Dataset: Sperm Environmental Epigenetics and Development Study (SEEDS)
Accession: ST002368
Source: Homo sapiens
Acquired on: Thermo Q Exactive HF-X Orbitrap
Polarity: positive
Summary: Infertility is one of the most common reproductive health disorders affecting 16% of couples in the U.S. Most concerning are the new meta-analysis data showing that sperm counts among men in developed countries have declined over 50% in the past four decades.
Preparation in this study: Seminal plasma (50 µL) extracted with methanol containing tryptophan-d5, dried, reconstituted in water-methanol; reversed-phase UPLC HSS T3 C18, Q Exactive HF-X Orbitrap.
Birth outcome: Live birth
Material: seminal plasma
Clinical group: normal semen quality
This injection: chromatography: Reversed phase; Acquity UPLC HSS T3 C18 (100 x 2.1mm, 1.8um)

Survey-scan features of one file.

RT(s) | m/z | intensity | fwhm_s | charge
744 | 119.086 | 3.5e6 | 5 | -
744 | 157.101 | 3.5e6 | 9 | -
744 | 439.200 | 3.5e6 | 5 | -
744 | 205.122 | 3.4e6 | 3 | -
744 | 175.148 | 3.3e6 | 3 | -
744 | 409.167 | 3.3e6 | 5 | -
744 | 219.138 | 3.2e6 | 8 | -
744 | 128.062 | 3.2e6 | 6 | -
744 | 107.049 | 3.1e6 | 5 | -
744 | 109.101 | 3.0e6 | 5 | -
744 | 175.112 | 3.0e6 | 6 | -
744 | 279.232 | 2.8e6 | 3 | -
744 | 147.080 | 2.8e6 | 3 | -
744 | 95.086 | 2.8e6 | 6 | -
744 | 93.070 | 2.8e6 | 5 | -
744 | 209.117 | 2.7e6 | 5 | -
744 | 221.153 | 2.7e6 | 5 | -
744 | 199.112 | 2.7e6 | 8 | -
744 | 133.101 | 2.7e6 | 5 | -
744 | 149.133 | 2.6e6 | 3 | -
744 | 235.133 | 2.6e6 | 5 | -
744 | 115.054 | 2.6e6 | 5 | -
744 | 109.065 | 2.5e6 | 6 | -
744 | 359.219 | 2.5e6 | 5 | -
744 | 207.138 | 2.4e6 | 3 | -
744 | 143.086 | 2.4e6 | 6 | -
744 | 121.065 | 2.4e6 | 6 | -
744 | 140.068 | 2.4e6 | 5 | -
744 | 201.127 | 2.2e6 | 3 | -
744 | 107.086 | 2.2e6 | 5 | -
744 | 223.132 | 2.1e6 | 8 | -
744 | 203.107 | 2.1e6 | 6 | -
744 | 249.221 | 2.1e6 | 7 | -
744 | 425.183 | 2.1e6 | 6 | -
744 | 191.143 | 2.0e6 | 3 | -
744 | 81.070 | 2.0e6 | 6 | -
744 | 121.101 | 2.0e6 | 5 | -
744 | 135.117 | 1.9e6 | 5 | -
744 | 95.049 | 1.9e6 | 3 | -
744 | 233.154 | 1.8e6 | 6 | -
744 | 320.143 | 1.8e6 | 5 | -
744 | 163.148 | 1.7e6 | 3 | -
744 | 347.222 | 1.7e6 | 5 | -
744 | 213.127 | 1.7e6 | 6 | -
744 | 165.127 | 1.7e6 | 7 | -
744 | 235.169 | 1.5e6 | 5 | -
744 | 135.080 | 1.2e6 | 6 | -
744 | 195.138 | 1.1e6 | 10 | -
744 | 411.205 | 1.1e6 | 8 | -
744 | 97.065 | 1.1e6 | 6 | -
744 | 137.133 | 1.1e6 | 9 | -
744 | 413.180 | 1.1e6 | 5 | -
745 | 305.247 | 2.1e6 | 7 | -
745 | 335.182 | 1.0e6 | 10 | -
746 | 376.259 | 2.9e7 | 4 | -
748 | 263.125 | 4.7e6 | 4 | -
748 | 181.122 | 2.5e6 | 5 | -
749 | 295.227 | 7.2e6 | 7 | 1
749 | 249.110 | 6.3e6 | 6 | -
749 | 259.206 | 6.0e6 | 4 | -
749 | 205.159 | 5.8e6 | 7 | -
749 | 161.133 | 4.4e6 | 4 | -
749 | 401.228 | 3.6e6 | 7 | -
749 | 187.148 | 3.5e6 | 7 | -
749 | 241.195 | 2.8e6 | 7 | -
749 | 230.248 | 1.2e6 | 6 | -
750 | 299.183 | 3.4e6 | 4 | -
750 | 427.209 | 1.9e6 | 10 | -
750 | 399.269 | 1.1e6 | 28 | -
752 | 416.279 | 3.3e6 | 17 | 1
752 | 271.188 | 1.2e6 | 9 | -
752 | 83.022 | 1.0e6 | 30 | -
755 | 151.005 | 2.1e7 | 27 | -
755 | 357.204 | 1.9e7 | 5 | 1
755 | 134.118 | 1.7e7 | 38 | -
755 | 168.980 | 1.6e7 | 10 | -
755 | 173.029 | 1.3e7 | 216 | 1
755 | 389.232 | 5.5e6 | 6 | -
755 | 447.235 | 5.4e6 | 6 | -
755 | 299.201 | 4.4e6 | 5 | -
755 | 219.138 | 2.0e6 | 8 | -
755 | 407.243 | 1.9e6 | 6 | -
755 | 336.225 | 1.3e6 | 8 | -
755 | 343.227 | 1.0e6 | 8 | -
756 | 237.146 | 8.6e6 | 6 | -
756 | 215.164 | 1.2e6 | 5 | -
756 | 127.112 | 1.1e6 | 8 | -
758 | 134.997 | 6.6e6 | 40 | -
758 | 277.180 | 6.4e6 | 6 | -
758 | 244.264 | 5.4e6 | 6 | -
760 | 353.230 | 1.9e7 | 6 | 1
760 | 315.195 | 7.8e6 | 6 | -
760 | 331.248 | 3.1e6 | 6 | -
760 | 116.984 | 1.3e6 | 14 | -
761 | 196.003 | 2.0e7 | 25 | -
761 | 249.146 | 1.7e6 | 9 | -
763 | 151.005 | 2.0e7 | 27 | -
763 | 163.988 | 1.2e7 | 28 | -
763 | 227.201 | 1.4e6 | 9 | -
764 | 120.979 | 2.2e7 | 22 | -
